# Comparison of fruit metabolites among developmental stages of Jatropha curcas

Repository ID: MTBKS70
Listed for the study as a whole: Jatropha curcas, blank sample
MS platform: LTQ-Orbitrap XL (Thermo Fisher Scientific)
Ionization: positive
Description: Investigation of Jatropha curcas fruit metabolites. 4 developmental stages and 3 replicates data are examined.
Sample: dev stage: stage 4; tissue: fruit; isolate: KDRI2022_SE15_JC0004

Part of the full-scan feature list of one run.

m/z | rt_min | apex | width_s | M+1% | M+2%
280.248 | 37.34 | 6.5e4 | 77 | - | -
171.149 | 37.40 | 2.0e5 | 307 | - | -
287.162 | 37.40 | 4.8e4 | 78 | - | -
294.264 | 37.44 | 3.5e5 | 55 | 18 | -
102.128 | 37.44 | 2.0e5 | 401 | - | -
452.277 | 37.44 | 6.6e4 | 44 | 29 | -
1139.652 | 37.47 | 2.2e5 | 620 | 64 | -
504.316 | 37.47 | 7.1e4 | 13 | 35 | -
415.198 | 37.50 | 6.1e4 | 65 | - | -
325.237 | 37.50 | 5.2e4 | 11 | 17 | -
158.003 | 37.53 | 7.9e4 | 90 | - | -
535.270 | 37.53 | 4.6e4 | 26 | 71 | -
252.217 | 37.62 | 4.6e4 | 55 | - | -
483.271 | 37.65 | 1.2e5 | 30 | - | -
834.909 | 37.65 | 4.6e4 | 261 | - | -
465.261 | 37.68 | 1.4e5 | 28 | 25 | -
235.175 | 37.68 | 8.0e4 | 52 | - | -
235.187 | 37.68 | 5.5e4 | 9 | - | -
311.258 | 37.68 | 4.6e4 | 30 | - | -
496.340 | 37.75 | 9.3e4 | 37 | 22 | -
818.914 | 37.81 | 1.8e5 | 1024 | - | -
292.248 | 37.84 | 7.5e4 | 13 | 17 | -
1146.754 | 37.84 | 7.5e4 | 85 | - | -
264.217 | 37.84 | 7.1e4 | 15 | 19 | -
247.190 | 37.84 | 6.3e4 | 15 | - | -
265.104 | 37.90 | 4.7e4 | 19 | - | -
295.227 | 38.03 | 5.3e4 | 19 | 18 | -
207.159 | 38.06 | 4.9e4 | 1072 | - | -
223.096 | 38.12 | 9.1e4 | 13 | - | -
235.175 | 38.12 | 7.9e4 | 58 | - | -
534.936 | 38.15 | 7.1e4 | 22 | - | -
177.055 | 38.15 | 4.9e4 | 13 | - | -
811.919 | 38.18 | 3.3e5 | 869 | - | -
520.267 | 38.40 | 3.3e5 | 13 | 24 | 3
327.008 | 38.43 | 1.0e5 | 15 | 8 | 103
172.170 | 38.46 | 5.0e4 | 11 | - | -
696.416 | 38.58 | 1.6e5 | 13 | 33 | 7
679.390 | 38.58 | 1.2e5 | 13 | 42 | 7
476.277 | 38.58 | 1.1e5 | 11 | 21 | -
701.372 | 38.58 | 6.3e4 | 11 | 36 | -
661.379 | 38.58 | 6.1e4 | 13 | 39 | -
499.326 | 38.58 | 4.8e4 | 11 | 32 | -
355.284 | 38.62 | 4.4e4 | 11 | - | -
415.448 | 38.65 | 5.5e4 | 38 | - | -
818.413 | 38.74 | 2.2e5 | 870 | - | -
535.270 | 38.93 | 5.4e4 | 9 | - | -
359.076 | 38.96 | 6.8e4 | 13 | - | -
335.258 | 38.99 | 1.1e5 | 15 | 23 | -
295.227 | 38.99 | 5.4e4 | 13 | 21 | -
595.288 | 39.02 | 4.9e5 | 13 | 31 | 5
617.269 | 39.02 | 8.6e4 | 15 | 30 | -
577.277 | 39.05 | 1.7e5 | 15 | 30 | -
612.314 | 39.05 | 1.4e5 | 15 | 29 | -
453.167 | 39.15 | 4.6e5 | 13 | 25 | 8
432.238 | 39.15 | 4.3e5 | 13 | 29 | 4
446.254 | 39.15 | 2.5e5 | 13 | 25 | -
437.193 | 39.15 | 2.1e5 | 13 | 29 | -
867.372 | 39.15 | 1.1e5 | 9 | 50 | -
473.264 | 39.15 | 8.0e4 | 17 | 29 | -
790.242 | 39.15 | 6.1e4 | 15 | 31 | 85
649.385 | 39.15 | 5.7e4 | 15 | 52 | -
526.291 | 39.15 | 4.7e4 | 15 | 34 | -
506.332 | 39.27 | 8.2e4 | 11 | 22 | -
471.295 | 39.27 | 7.0e4 | 11 | 24 | -
696.417 | 39.37 | 5.6e4 | 11 | 45 | -
1141.659 | 39.49 | 5.3e4 | 331 | - | -
534.937 | 39.52 | 6.3e4 | 26 | - | -
293.211 | 39.56 | 1.0e5 | 13 | 21 | -
235.185 | 39.56 | 8.1e4 | 80 | - | -
311.222 | 39.56 | 5.6e4 | 13 | - | -
235.175 | 39.65 | 6.7e4 | 75 | - | -
834.407 | 39.80 | 7.7e4 | 197 | - | -
506.332 | 39.87 | 4.7e4 | 13 | 28 | -
235.175 | 40.05 | 8.1e4 | 28 | - | -
104.107 | 40.05 | 4.6e4 | 30 | - | -
546.278 | 40.08 | 1.4e5 | 709 | - | -
315.196 | 40.08 | 4.9e4 | 13 | - | -
451.755 | 40.18 | 1.4e5 | 14 | 47 | -
909.614 | 40.18 | 8.1e4 | 14 | 56 | -
459.741 | 40.18 | 7.8e4 | 12 | 40 | -
129.127 | 40.18 | 6.0e4 | 12 | - | -
902.511 | 40.20 | 2.4e5 | 12 | 35 | 11
343.266 | 40.20 | 1.5e5 | 35 | 20 | -
443.766 | 40.20 | 5.1e4 | 12 | 49 | -
432.781 | 40.23 | 5.7e4 | 12 | 37 | -
235.175 | 40.29 | 7.1e4 | 34 | - | -
288.253 | 40.35 | 1.7e5 | 13 | 17 | -
330.337 | 40.35 | 7.2e4 | 40 | 23 | -
500.275 | 40.57 | 5.6e4 | 15 | 23 | -
313.180 | 40.63 | 4.4e4 | 11 | - | -
540.306 | 40.66 | 4.4e4 | 13 | 26 | -
235.175 | 40.75 | 1.0e5 | 62 | - | -
235.185 | 40.78 | 9.0e4 | 86 | 17 | -
553.277 | 40.81 | 4.0e5 | 13 | 29 | 8
515.322 | 40.81 | 3.0e5 | 13 | 29 | -
1051.618 | 40.81 | 1.3e5 | 10 | 66 | 24
285.124 | 40.81 | 7.2e4 | 13 | 39 | -
335.258 | 40.84 | 1.4e5 | 13 | 19 | -
277.138 | 40.84 | 1.0e5 | 13 | 29 | -
1046.663 | 40.84 | 8.9e4 | 10 | 62 | 21
